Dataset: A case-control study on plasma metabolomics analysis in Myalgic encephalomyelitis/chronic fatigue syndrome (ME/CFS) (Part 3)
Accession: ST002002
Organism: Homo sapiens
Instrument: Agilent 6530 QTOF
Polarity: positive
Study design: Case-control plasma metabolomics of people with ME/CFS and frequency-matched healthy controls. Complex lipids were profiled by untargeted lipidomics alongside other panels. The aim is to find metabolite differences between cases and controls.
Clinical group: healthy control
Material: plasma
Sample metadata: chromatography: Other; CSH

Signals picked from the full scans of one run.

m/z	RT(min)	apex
522.595	12.64	4.0e3
263.268	12.64	3.9e3
369.422	12.64	3.5e3
545.933	12.64	3.3e3
284.329	12.64	3.3e3
360.358	12.64	2.8e3
696.655	12.64	2.7e3
312.359	12.64	2.6e3
388.258	12.65	8.0e3
217.104	12.65	6.3e3
247.166	12.65	4.7e3
430.382	12.65	4.4e3
668.622	12.65	3.6e3
304.300	12.65	3.6e3
389.256	12.65	3.3e3
205.189	12.65	2.9e3
155.147	12.65	2.4e3
216.921	12.66	4.1e3
140.073	12.66	3.8e3
158.965	12.66	2.6e3
242.120	12.67	1.1e4
300.145	12.67	1.1e4
302.144	12.67	4.4e3
317.114	12.67	4.1e3
138.127	12.68	7.3e3
535.917	12.68	2.8e3
178.120	12.69	6.2e3
411.182	12.70	4.0e3
224.132	12.70	3.6e3
267.250	12.70	2.6e3
453.227	12.71	1.2e4
214.090	12.71	5.4e3
352.108	12.71	4.0e3
283.262	12.71	3.5e3
338.092	12.72	1.2e4
125.099	12.72	9.7e3
323.198	12.72	3.9e3
166.104	12.72	3.1e3
135.082	12.73	5.6e3
151.099	12.73	3.5e3
198.185	12.73	2.4e3
267.254	12.78	2.8e3
218.120	12.78	4.2e3
275.276	12.79	5.3e3
550.628	12.79	4.4e3
162.117	12.79	2.9e3
136.069	12.79	2.8e3
368.424	12.80	2.7e3
130.103	12.82	4.1e3
140.078	12.82	3.1e3
350.300	12.82	2.4e3
122.066	12.83	1.2e4
152.055	12.83	3.5e3
231.138	12.85	2.4e3
255.232	12.86	4.6e3
283.260	12.88	3.7e3
200.075	12.88	6.6e3
205.086	12.89	6.3e3
140.074	12.89	2.7e3
196.127	12.91	2.3e3
383.332	12.92	3.1e3
300.150	12.95	8.5e3
258.100	12.95	6.7e3
239.150	12.95	6.1e3
344.229	12.96	2.4e3
308.208	12.96	2.3e3
150.109	12.96	2.3e3
222.115	12.97	3.2e3
162.116	12.97	3.1e3
212.191	12.98	3.8e3
406.129	12.98	2.4e3
125.090	12.99	6.8e3
250.987	13.00	1.1e4
168.119	13.00	2.6e3
139.121	13.02	5.1e3
150.106	13.03	2.6e3
214.090	13.04	4.3e3
222.115	13.04	3.2e3
224.130	13.04	2.9e3
228.200	13.04	2.6e3
237.174	13.04	2.4e3
218.122	13.05	3.1e3
125.096	13.06	8.8e3
165.113	13.06	5.2e3
157.113	13.08	2.5e3
231.142	13.09	2.8e3
276.196	13.10	2.9e3
258.098	13.11	5.4e3
391.284	13.12	4.3e3
924.016	13.13	3.8e3
167.100	13.13	2.8e3
246.238	13.14	2.7e3
173.076	13.14	2.4e3
139.121	13.15	4.7e3
140.075	13.15	2.3e3
239.147	13.16	4.6e3
383.328	13.16	2.6e3
154.112	13.16	2.6e3
258.101	13.17	5.8e3
301.148	13.17	4.8e3
218.120	13.17	2.8e3
217.112	13.17	2.6e3
125.092	13.17	6.9e3
205.088	13.18	7.0e3
241.218	13.19	3.6e3
226.209	13.20	3.1e3
350.300	13.20	2.5e3
146.155	13.20	2.5e3
258.098	13.22	5.7e3
246.241	13.22	3.0e3
212.194	13.23	4.1e3
165.112	13.24	4.6e3
222.113	13.24	4.0e3
167.096	13.25	2.5e3
380.281	13.25	2.5e3
276.198	13.27	4.6e3
253.236	13.27	3.8e3
228.107	13.28	3.8e3
224.130	13.28	3.5e3
150.104	13.28	2.4e3
135.081	13.29	5.0e3
200.077	13.29	4.4e3
255.231	13.29	3.9e3
522.875	13.29	2.5e3
272.144	13.29	2.4e3
272.258	13.30	4.7e3
214.089	13.30	4.1e3
139.121	13.30	3.8e3
380.275	13.30	2.5e3
241.218	13.31	3.8e3
136.076	13.31	2.9e3
224.127	13.32	2.8e3
239.149	13.32	4.0e3
426.201	13.32	2.5e3
272.266	13.33	3.3e3
159.030	13.33	2.4e3
226.208	13.34	4.2e3
173.080	13.34	2.7e3
302.141	13.38	3.2e3
178.121	13.39	6.7e3
212.188	13.39	3.4e3
241.221	13.40	3.2e3
135.083	13.41	3.5e3
308.205	13.41	2.8e3
253.236	13.42	3.1e3
125.087	13.45	7.9e3
162.113	13.45	4.1e3
212.192	13.45	3.6e3
302.149	13.45	2.8e3
272.152	13.46	2.7e3
350.252	13.47	3.9e3
272.262	13.47	4.3e3
125.092	13.48	7.2e3
152.057	13.48	3.0e3
208.123	13.48	2.5e3
214.093	13.49	4.7e3
140.078	13.49	3.4e3
224.132	13.49	2.4e3
276.198	13.50	3.3e3
217.108	13.50	2.9e3
256.176	13.50	2.7e3
550.627	13.51	1.1e4
368.423	13.51	6.8e3
239.148	13.51	6.1e3
332.332	13.51	4.6e3
263.081	13.51	4.4e3
196.127	13.51	3.6e3
168.121	13.51	3.1e3
139.057	13.51	3.0e3
383.330	13.51	2.7e3
344.231	13.51	2.6e3
564.947	13.52	3.5e3
152.049	13.52	3.3e3
218.122	13.52	2.7e3
242.123	13.52	5.0e3
419.313	13.53	5.4e3
162.115	13.53	4.5e3
222.114	13.53	3.4e3
151.096	13.54	5.8e3
241.217	13.55	3.2e3
255.232	13.57	4.4e3
139.120	13.57	2.4e3
301.144	13.58	6.5e3
214.089	13.58	3.5e3
120.090	13.58	3.0e3
133.141	13.58	2.3e3
130.099	13.59	3.4e3
189.058	13.59	2.4e3
151.099	13.61	3.6e3
212.193	13.61	3.4e3
391.288	13.61	2.5e3
168.118	13.61	2.3e3
237.170	13.62	2.6e3
270.020	13.65	2.3e3
152.071	13.66	2.9e3
150.104	13.67	2.5e3
205.187	13.68	3.1e3
380.279	13.69	3.7e3
167.099	13.69	2.9e3
280.162	13.70	7.1e3
